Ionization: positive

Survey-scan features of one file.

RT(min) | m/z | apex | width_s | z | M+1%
11.22 | 569.254 | 1.1e1 | 4 | - | -
11.23 | 497.315 | 3.9e1 | 8 | - | -
11.23 | 279.227 | 6.1e0 | 4 | - | -
11.24 | 452.254 | 1.9e1 | 4 | - | -
11.24 | 355.282 | 1.5e1 | 6 | - | -
11.24 | 169.981 | 8.1e0 | 6 | - | -
11.25 | 337.278 | 3.9e1 | 11 | - | -
11.25 | 696.415 | 1.3e1 | 4 | - | -
11.25 | 144.987 | 7.1e0 | 2 | - | -
11.25 | 537.293 | 3.9e1 | 5 | - | -
11.25 | 102.091 | 1.2e1 | 2 | - | -
11.26 | 546.357 | 2.2e1 | 6 | - | -
11.26 | 112.523 | 1.3e1 | 13 | - | -
11.26 | 125.969 | 7.7e0 | 5 | - | -
11.27 | 139.989 | 3.7e1 | 7 | - | -
11.27 | 111.525 | 2.4e1 | 5 | - | -
11.27 | 515.323 | 8.1e0 | 5 | - | -
11.28 | 334.249 | 3.9e1 | 7 | - | -
11.28 | 130.971 | 1.3e1 | 4 | - | -
11.29 | 505.258 | 4.7e1 | 10 | - | -
11.29 | 241.894 | 1.3e1 | 3 | - | -
11.30 | 140.962 | 7.1e0 | 3 | - | -
11.31 | 182.984 | 2.6e1 | 6 | - | -
11.31 | 261.225 | 2.1e1 | 4 | - | -
11.31 | 559.178 | 1.6e1 | 7 | - | -
11.31 | 113.967 | 4.5e1 | 28 | - | -
11.31 | 482.337 | 2.3e1 | 6 | - | -
11.31 | 300.986 | 1.0e1 | 3 | - | -
11.32 | 538.308 | 2.2e1 | 6 | - | -
11.32 | 130.966 | 1.7e1 | 4 | - | -
11.32 | 563.176 | 1.4e1 | 6 | - | -
11.33 | 489.256 | 3.0e1 | 6 | - | -
11.33 | 102.094 | 1.2e1 | 8 | - | -
11.33 | 1011.500 | 8.1e0 | 4 | - | -
11.33 | 156.991 | 7.1e0 | 4 | - | -
11.34 | 158.969 | 3.5e1 | 3 | - | -
11.34 | 229.148 | 9.1e0 | 6 | - | -
11.35 | 500.285 | 1.7e1 | 4 | - | -
11.35 | 263.239 | 1.2e1 | 5 | - | -
11.36 | 460.284 | 3.0e1 | 4 | - | -
11.36 | 275.208 | 1.5e1 | 6 | - | -
11.36 | 577.225 | 1.3e1 | 6 | - | -
11.36 | 110.021 | 3.4e1 | 93 | - | -
11.36 | 145.945 | 1.3e1 | 5 | - | -
11.36 | 498.312 | 9.1e0 | 3 | - | -
11.37 | 560.191 | 1.2e1 | 5 | - | -
11.37 | 576.259 | 7.6e0 | 4 | - | -
11.38 | 336.274 | 3.4e1 | 10 | - | -
11.38 | 287.638 | 1.5e1 | 4 | - | -
11.38 | 637.188 | 1.2e1 | 6 | - | -
11.39 | 143.966 | 2.7e1 | 14 | - | -
11.39 | 701.376 | 9.1e0 | 3 | - | -
11.40 | 452.236 | 5.1e1 | 5 | - | -
11.40 | 117.963 | 1.2e1 | 8 | - | -
11.40 | 140.992 | 1.1e1 | 4 | - | -
11.40 | 1039.657 | 6.1e0 | 4 | - | -
11.41 | 288.631 | 1.9e1 | 4 | - | -
11.41 | 145.957 | 1.1e1 | 5 | - | -
11.41 | 563.181 | 1.0e1 | 5 | - | -
11.41 | 370.175 | 9.1e0 | 3 | - | -
11.41 | 315.216 | 7.1e0 | 3 | - | -
11.42 | 158.964 | 3.4e1 | 11 | - | -
11.42 | 505.251 | 2.4e1 | 3 | - | -
11.42 | 100.011 | 9.1e0 | 10 | - | -
11.42 | 1041.652 | 6.1e0 | 4 | - | -
11.44 | 184.991 | 2.3e1 | 11 | - | -
11.44 | 561.288 | 1.5e1 | 5 | - | -
11.44 | 355.286 | 1.5e1 | 6 | - | -
11.45 | 546.791 | 1.0e1 | 4 | - | -
11.46 | 532.345 | 5.4e1 | 8 | - | -
11.46 | 452.241 | 4.2e1 | 2 | - | -
11.46 | 568.230 | 1.9e1 | 2 | - | -
11.46 | 1051.614 | 1.2e1 | 3 | - | -
11.46 | 636.201 | 9.1e0 | 4 | - | -
11.47 | 546.362 | 4.7e1 | 5 | - | -
11.47 | 500.290 | 1.0e1 | 7 | - | -
11.47 | 519.882 | 7.9e0 | 7 | - | -
11.47 | 560.383 | 4.8e1 | 5 | - | -
11.47 | 497.313 | 4.8e1 | 9 | - | -
11.47 | 338.287 | 1.4e1 | 4 | - | -
11.47 | 1056.560 | 6.1e0 | 6 | - | -
11.48 | 333.248 | 5.2e1 | 11 | - | -
11.48 | 538.304 | 4.3e1 | 9 | - | -
11.48 | 542.285 | 1.3e1 | 3 | - | -
11.48 | 311.033 | 1.2e1 | 3 | - | -
11.50 | 568.244 | 3.2e1 | 7 | - | -
11.50 | 275.206 | 1.5e1 | 6 | - | -
11.50 | 293.201 | 1.0e1 | 3 | - | -
11.50 | 481.303 | 7.1e0 | 5 | - | -
11.51 | 110.524 | 1.0e1 | 7 | - | -
11.51 | 406.176 | 7.7e0 | 3 | - | -
11.51 | 141.002 | 6.7e0 | 3 | - | -
11.52 | 533.353 | 2.6e1 | 7 | - | -
11.52 | 505.258 | 2.2e1 | 5 | - | -
11.52 | 560.205 | 9.1e0 | 4 | - | -
11.53 | 569.237 | 2.1e1 | 7 | - | -
11.53 | 488.268 | 2.1e1 | 5 | - | -
11.54 | 570.255 | 1.0e1 | 6 | - | -
11.54 | 413.217 | 8.1e0 | 9 | - | -
11.55 | 186.963 | 2.2e1 | 4 | - | -
11.55 | 140.997 | 1.6e1 | 5 | - | -
11.56 | 533.349 | 1.7e1 | 3 | - | -
11.56 | 113.016 | 1.6e1 | 9 | - | -
11.56 | 992.583 | 8.1e0 | 9 | - | -
11.56 | 560.186 | 6.1e0 | 5 | - | -
11.57 | 488.256 | 2.5e1 | 9 | - | -
11.57 | 128.958 | 2.4e1 | 13 | - | -
11.57 | 112.519 | 2.0e1 | 10 | - | -
11.57 | 145.958 | 9.1e0 | 4 | - | -
11.57 | 410.210 | 7.1e0 | 5 | - | -
11.58 | 139.990 | 3.1e1 | 6 | - | -
11.58 | 130.967 | 1.7e1 | 7 | - | -
11.58 | 169.982 | 7.1e0 | 4 | - | -
11.58 | 259.209 | 1.1e1 | 2 | - | -
11.59 | 115.967 | 2.6e1 | 15 | - | -
11.59 | 165.996 | 1.3e1 | 5 | - | -
11.59 | 558.161 | 1.1e1 | 7 | - | -
11.59 | 117.965 | 1.1e1 | 4 | - | -
11.60 | 598.314 | 1.6e1 | 5 | - | -
11.60 | 101.075 | 1.1e1 | 7 | - | -
11.61 | 538.300 | 2.6e1 | 3 | - | -
11.61 | 505.270 | 1.9e1 | 5 | - | -
11.61 | 508.284 | 8.2e0 | 2 | - | -
11.62 | 201.010 | 1.2e1 | 6 | - | -
11.64 | 182.973 | 2.1e1 | 4 | - | -
11.64 | 412.213 | 1.8e1 | 5 | - | -
11.64 | 113.021 | 1.2e1 | 5 | - | -
11.64 | 111.520 | 2.3e1 | 8 | - | -
11.64 | 569.255 | 1.7e1 | 6 | - | -
11.66 | 101.069 | 1.0e1 | 5 | - | -
11.67 | 537.298 | 5.1e1 | 3 | - | -
11.67 | 597.295 | 2.3e1 | 2 | - | -
11.67 | 533.362 | 1.1e1 | 6 | - | -
11.68 | 261.224 | 3.4e1 | 4 | - | -
11.69 | 579.294 | 4.8e1 | 8 | - | -
11.69 | 102.039 | 7.7e0 | 4 | - | -
11.70 | 184.991 | 2.4e1 | 4 | - | -
11.70 | 115.972 | 1.8e1 | 6 | - | -
11.70 | 545.394 | 6.1e0 | 4 | - | -
11.71 | 597.314 | 2.8e1 | 3 | - | -
11.71 | 286.121 | 7.3e0 | 4 | - | -
11.72 | 537.308 | 5.2e1 | 5 | - | -
11.72 | 489.260 | 5.1e1 | 6 | - | -
11.73 | 454.295 | 1.3e1 | 6 | - | -
11.73 | 114.021 | 6.1e0 | 3 | - | -
11.74 | 507.273 | 2.6e1 | 5 | - | -
11.74 | 130.974 | 1.5e1 | 4 | - | -
11.74 | 223.986 | 1.1e1 | 3 | - | -
11.75 | 532.354 | 3.4e1 | 6 | - | -
11.75 | 117.968 | 1.1e1 | 5 | - | -
11.75 | 489.269 | 4.0e1 | 14 | - | -
11.75 | 128.959 | 1.8e1 | 4 | - | -
11.77 | 112.522 | 1.9e1 | 12 | - | -
11.78 | 154.997 | 1.6e1 | 5 | - | -
11.78 | 140.956 | 6.4e0 | 5 | - | -
11.80 | 111.969 | 7.1e0 | 6 | - | -
11.80 | 523.296 | 2.3e1 | 3 | - | -
11.80 | 117.962 | 1.0e1 | 8 | - | -
11.81 | 100.014 | 1.0e1 | 6 | - | -
11.81 | 110.523 | 8.8e0 | 5 | - | -
11.81 | 335.165 | 8.1e0 | 5 | - | -
11.82 | 243.888 | 1.1e1 | 4 | - | -
11.82 | 137.974 | 8.1e0 | 5 | - | -
11.83 | 130.969 | 1.2e1 | 10 | - | -
11.83 | 102.094 | 1.0e1 | 5 | - | -
11.83 | 102.127 | 7.1e0 | 5 | - | -
11.85 | 158.966 | 4.1e1 | 19 | 1 | 20
11.85 | 313.920 | 9.2e0 | 4 | - | -
11.85 | 101.511 | 7.1e0 | 5 | - | -
11.86 | 471.249 | 2.0e1 | 7 | - | -
11.86 | 140.996 | 1.9e1 | 6 | - | -
11.86 | 155.006 | 1.8e1 | 5 | - | -
11.87 | 586.459 | 9.1e0 | 5 | - | -
11.87 | 203.007 | 7.1e0 | 4 | - | -
11.88 | 497.337 | 1.4e1 | 7 | - | -
11.89 | 572.443 | 3.3e1 | 8 | - | -
11.89 | 144.986 | 1.2e1 | 4 | - | -
11.90 | 130.974 | 1.3e1 | 4 | - | -
11.90 | 101.508 | 1.0e1 | 5 | - | -
11.91 | 184.986 | 3.2e1 | 5 | - | -
11.91 | 182.979 | 2.9e1 | 4 | - | -
11.91 | 322.298 | 3.2e1 | 8 | - | -
11.91 | 497.347 | 1.1e1 | 4 | - | -
11.93 | 313.245 | 5.1e1 | 9 | - | -
11.93 | 489.339 | 3.6e1 | 4 | - | -
11.93 | 468.386 | 3.4e1 | 8 | - | -
11.94 | 115.966 | 2.1e1 | 15 | - | -
11.95 | 291.258 | 5.0e1 | 8 | - | -
11.96 | 100.511 | 3.7e1 | 28 | - | -
11.96 | 498.406 | 3.4e1 | 3 | - | -
11.96 | 358.268 | 2.3e1 | 5 | - | -
11.96 | 153.967 | 1.4e1 | 3 | - | -
11.97 | 394.351 | 1.3e1 | 4 | - | -
11.97 | 511.388 | 1.3e1 | 5 | - | -
11.97 | 469.392 | 1.2e1 | 9 | - | -
11.98 | 499.409 | 1.2e1 | 5 | - | -
11.98 | 269.204 | 8.1e0 | 5 | - | -
11.99 | 139.992 | 4.3e1 | 22 | - | -
11.99 | 402.289 | 3.2e1 | 4 | - | -
11.99 | 143.962 | 2.9e1 | 6 | - | -
11.99 | 117.966 | 1.6e1 | 5 | - | -
11.99 | 442.363 | 1.2e1 | 3 | - | -
12.00 | 112.522 | 2.5e1 | 3 | - | -
12.00 | 140.950 | 6.1e0 | 4 | - | -
12.01 | 139.994 | 4.3e1 | 9 | - | -
12.01 | 507.282 | 1.8e1 | 5 | - | -
12.01 | 159.973 | 1.2e1 | 4 | - | -
12.01 | 158.003 | 1.1e1 | 4 | - | -
12.02 | 425.366 | 2.3e1 | 8 | - | -
12.02 | 154.964 | 1.0e1 | 2 | - | -
12.02 | 415.301 | 4.2e1 | 5 | - | -
12.02 | 579.303 | 3.8e1 | 8 | - | -
12.02 | 528.423 | 3.6e1 | 5 | - | -
12.02 | 291.262 | 3.3e1 | 6 | - | -
12.02 | 433.240 | 2.2e1 | 4 | - | -
12.02 | 441.368 | 2.2e1 | 7 | - | -
12.02 | 115.971 | 2.0e1 | 3 | - | -
12.03 | 158.966 | 3.4e1 | 12 | - | -
12.03 | 143.966 | 2.8e1 | 5 | - | -
12.03 | 411.361 | 2.3e1 | 3 | - | -
12.03 | 352.307 | 2.0e1 | 3 | - | -
12.03 | 165.989 | 1.2e1 | 5 | - | -
12.04 | 322.303 | 1.7e1 | 3 | - | -
12.05 | 528.412 | 3.9e1 | 7 | - | -
12.05 | 349.303 | 3.3e1 | 10 | - | -
12.05 | 111.523 | 3.1e1 | 26 | - | -
12.05 | 154.999 | 1.4e1 | 3 | - | -
12.05 | 520.319 | 6.1e0 | 3 | - | -
12.06 | 141.002 | 2.2e1 | 10 | - | -
12.06 | 305.274 | 1.4e1 | 4 | - | -
12.08 | 394.357 | 2.3e1 | 15 | - | -
12.08 | 115.967 | 2.1e1 | 7 | - | -
12.08 | 598.280 | 8.1e0 | 3 | - | -
12.09 | 416.305 | 1.8e1 | 6 | - | -
12.09 | 101.074 | 9.9e0 | 4 | - | -
12.10 | 415.307 | 4.7e1 | 4 | - | -
12.10 | 143.965 | 3.3e1 | 3 | - | -
12.10 | 112.962 | 7.1e0 | 2 | - | -
12.11 | 291.256 | 3.1e1 | 6 | - | -
12.11 | 402.296 | 3.0e1 | 7 | - | -
12.11 | 532.384 | 2.1e1 | 2 | - | -
12.11 | 446.321 | 1.5e1 | 3 | - | -
12.12 | 533.376 | 1.9e1 | 4 | - | -
12.13 | 140.960 | 1.2e1 | 8 | - | -
12.13 | 292.267 | 7.1e0 | 5 | - | -
12.13 | 107.072 | 6.1e0 | 4 | - | -
12.13 | 371.285 | 3.7e1 | 18 | - | -
12.13 | 438.380 | 1.8e1 | 5 | - | -
12.13 | 485.392 | 1.8e1 | 5 | - | -
12.13 | 130.968 | 1.3e1 | 12 | - | -
12.14 | 367.324 | 1.4e1 | 4 | - | -
12.15 | 349.304 | 3.3e1 | 5 | - | -
12.16 | 415.314 | 4.0e1 | 5 | - | -
12.16 | 112.519 | 1.6e1 | 6 | - | -
12.16 | 458.356 | 8.0e0 | 4 | - | -
12.17 | 125.978 | 9.0e0 | 8 | - | -
12.18 | 366.330 | 5.2e1 | 3 | - | -
12.18 | 402.301 | 2.1e1 | 4 | - | -
12.18 | 397.328 | 1.6e1 | 5 | - | -
12.18 | 411.346 | 1.4e1 | 4 | - | -
12.18 | 295.234 | 1.4e1 | 5 | - | -
12.19 | 113.968 | 3.4e1 | 10 | - | -
12.19 | 102.093 | 1.0e1 | 8 | - | -
12.19 | 159.973 | 7.1e0 | 6 | - | -
12.19 | 114.019 | 7.1e0 | 7 | - | -
12.19 | 415.300 | 4.2e1 | 6 | - | -
12.19 | 291.260 | 2.0e1 | 3 | - | -
12.19 | 327.252 | 1.6e1 | 4 | - | -
12.20 | 110.023 | 2.7e1 | 6 | - | -
12.21 | 156.993 | 1.1e1 | 3 | - | -
12.21 | 164.002 | 6.1e0 | 4 | - | -
12.22 | 113.018 | 2.2e1 | 26 | - | -
12.24 | 139.991 | 4.6e1 | 14 | - | -
12.24 | 100.013 | 1.1e1 | 13 | - | -
12.24 | 111.525 | 3.2e1 | 3 | - | -
12.24 | 140.957 | 1.5e1 | 4 | - | -
12.25 | 143.965 | 3.4e1 | 5 | - | -
12.26 | 393.329 | 1.5e1 | 3 | - | -
12.27 | 117.968 | 1.1e1 | 6 | - | -
12.28 | 579.298 | 3.4e1 | 4 | - | -
12.28 | 112.968 | 6.1e0 | 5 | - | -
12.28 | 297.155 | 6.1e0 | 7 | - | -
12.29 | 158.004 | 1.0e1 | 5 | - | -
12.29 | 576.403 | 7.1e0 | 5 | - | -
12.30 | 113.968 | 4.2e1 | 21 | - | -
12.30 | 111.522 | 3.2e1 | 7 | - | -
12.30 | 415.309 | 2.7e1 | 4 | - | -
12.30 | 242.885 | 6.5e0 | 4 | - | -
12.31 | 182.974 | 3.4e1 | 6 | - | -
12.31 | 101.070 | 1.2e1 | 4 | - | -
12.31 | 256.924 | 8.1e0 | 6 | - | -
12.32 | 580.297 | 1.2e1 | 7 | - | -
12.33 | 141.963 | 5.3e1 | 6 | - | -
12.33 | 523.353 | 4.8e1 | 3 | - | -
12.33 | 335.270 | 2.0e1 | 4 | - | -
12.33 | 102.508 | 6.1e0 | 7 | - | -
12.34 | 380.352 | 1.4e1 | 4 | - | -
12.35 | 113.016 | 2.3e1 | 7 | - | -
12.35 | 100.016 | 1.1e1 | 3 | - | -
12.35 | 243.892 | 1.6e1 | 3 | - | -
12.36 | 113.020 | 2.3e1 | 13 | - | -
12.36 | 101.513 | 8.1e0 | 10 | - | -
12.37 | 141.000 | 2.2e1 | 11 | - | -
12.37 | 110.520 | 6.1e0 | 4 | - | -
12.38 | 115.967 | 2.3e1 | 8 | - | -
12.38 | 327.257 | 1.0e1 | 4 | - | -
12.39 | 480.310 | 3.8e1 | 5 | - | -
12.40 | 433.234 | 1.5e1 | 4 | - | -
12.40 | 337.269 | 8.1e0 | 6 | - | -
12.41 | 101.076 | 1.8e1 | 8 | - | -
12.41 | 100.012 | 1.7e1 | 3 | - | -
12.42 | 101.012 | 8.1e0 | 19 | - | -
12.43 | 102.093 | 9.1e0 | 7 | - | -
12.44 | 143.965 | 3.2e1 | 16 | - | -
12.44 | 142.996 | 1.8e1 | 2 | - | -
12.44 | 108.966 | 6.1e0 | 9 | - | -
12.46 | 101.508 | 8.3e0 | 6 | - | -
12.46 | 159.977 | 8.1e0 | 10 | - | -
12.46 | 128.955 | 1.5e1 | 5 | - | -
12.51 | 468.399 | 2.3e1 | 5 | - | -
12.51 | 158.964 | 3.0e1 | 4 | - | -
12.51 | 101.071 | 1.1e1 | 7 | - | -
12.51 | 102.134 | 6.1e0 | 5 | - | -
12.52 | 149.027 | 2.5e1 | 5 | - | -
12.52 | 165.989 | 1.6e1 | 7 | - | -
12.52 | 138.977 | 1.0e1 | 3 | - | -
12.54 | 158.968 | 2.3e1 | 4 | 1 | 19
12.54 | 243.886 | 1.6e1 | 4 | - | -
12.55 | 480.306 | 2.1e1 | 6 | - | -
12.55 | 154.996 | 1.7e1 | 5 | - | -
12.56 | 182.969 | 3.0e1 | 9 | - | -
12.56 | 128.957 | 1.9e1 | 16 | - | -
12.57 | 512.420 | 3.4e1 | 24 | - | -
12.58 | 517.372 | 1.8e1 | 10 | - | -
12.58 | 100.012 | 1.3e1 | 7 | - | -
12.59 | 112.965 | 9.1e0 | 2 | - | -
12.59 | 340.358 | 9.1e0 | 5 | - | -
12.60 | 184.987 | 3.3e1 | 4 | - | -
12.60 | 313.906 | 1.0e1 | 7 | - | -
12.60 | 256.920 | 7.1e0 | 5 | - | -
12.61 | 126.967 | 8.1e0 | 3 | - | -
12.61 | 108.963 | 7.1e0 | 5 | - | -
12.62 | 137.968 | 1.4e1 | 3 | - | -
12.62 | 130.969 | 8.1e0 | 3 | - | -
12.63 | 473.348 | 4.4e1 | 9 | - | -
12.63 | 112.523 | 2.3e1 | 11 | - | -
12.63 | 407.348 | 1.9e1 | 4 | - | -
12.63 | 469.390 | 1.2e1 | 5 | - | -
12.63 | 600.453 | 9.1e0 | 5 | - | -
12.63 | 102.095 | 8.1e0 | 6 | - | -
12.64 | 113.971 | 2.9e1 | 5 | - | -
12.65 | 139.995 | 5.0e1 | 4 | - | -
12.65 | 149.027 | 2.7e1 | 7 | - | -
12.65 | 158.003 | 7.1e0 | 5 | - | -
12.66 | 100.016 | 1.7e1 | 11 | - | -
12.66 | 101.073 | 1.5e1 | 8 | - | -
12.66 | 154.970 | 1.4e1 | 5 | - | -
12.67 | 113.017 | 2.4e1 | 15 | - | -
12.68 | 115.969 | 2.9e1 | 5 | - | -
12.68 | 201.007 | 1.0e1 | 6 | - | -
12.69 | 111.523 | 4.6e1 | 23 | - | -
12.70 | 112.966 | 6.6e0 | 6 | - | -
12.71 | 429.328 | 5.2e1 | 4 | - | -
12.71 | 565.203 | 1.4e1 | 5 | - | -
12.71 | 101.508 | 8.1e0 | 6 | - | -
12.72 | 137.972 | 1.1e1 | 7 | - | -
12.72 | 439.389 | 7.1e0 | 4 | - | -
12.74 | 143.964 | 4.0e1 | 23 | - | -
12.74 | 195.986 | 6.1e0 | 2 | - | -
12.75 | 313.915 | 1.6e1 | 4 | - | -
12.77 | 241.889 | 2.4e1 | 4 | - | -
12.77 | 165.993 | 2.0e1 | 5 | - | -
12.77 | 482.422 | 9.0e0 | 3 | - | -
12.78 | 182.977 | 3.3e1 | 3 | - | -
12.78 | 509.291 | 2.7e1 | 3 | - | -
12.78 | 186.992 | 1.8e1 | 4 | - | -
12.78 | 491.278 | 1.6e1 | 4 | - | -
12.78 | 149.027 | 1.2e1 | 3 | - | -
12.79 | 145.960 | 1.9e1 | 11 | - | -
12.79 | 130.971 | 1.1e1 | 3 | - | -
12.80 | 137.969 | 1.3e1 | 4 | - | -
12.80 | 489.277 | 7.1e0 | 4 | - | -
12.80 | 563.208 | 7.1e0 | 5 | - | -
12.81 | 385.297 | 3.5e1 | 7 | - | -
12.81 | 142.994 | 1.4e1 | 3 | - | -
12.81 | 451.369 | 1.3e1 | 4 | - | -
12.82 | 338.286 | 1.8e1 | 5 | - | -
12.82 | 101.010 | 9.1e0 | 4 | - | -
12.83 | 565.203 | 8.1e0 | 4 | - | -
12.84 | 141.991 | 2.2e1 | 7 | - | -
12.84 | 394.349 | 1.4e1 | 4 | - | -
12.84 | 562.185 | 7.1e0 | 4 | - | -
12.84 | 284.915 | 1.0e1 | 4 | - | -
12.85 | 125.968 | 1.1e1 | 6 | - | -
12.85 | 102.127 | 6.7e0 | 7 | - | -
12.86 | 243.891 | 2.0e1 | 8 | - | -
12.87 | 182.971 | 4.3e1 | 3 | - | -
12.87 | 158.966 | 2.4e1 | 15 | - | -
12.87 | 365.328 | 7.1e0 | 4 | - | -
12.87 | 101.507 | 7.1e0 | 6 | - | -
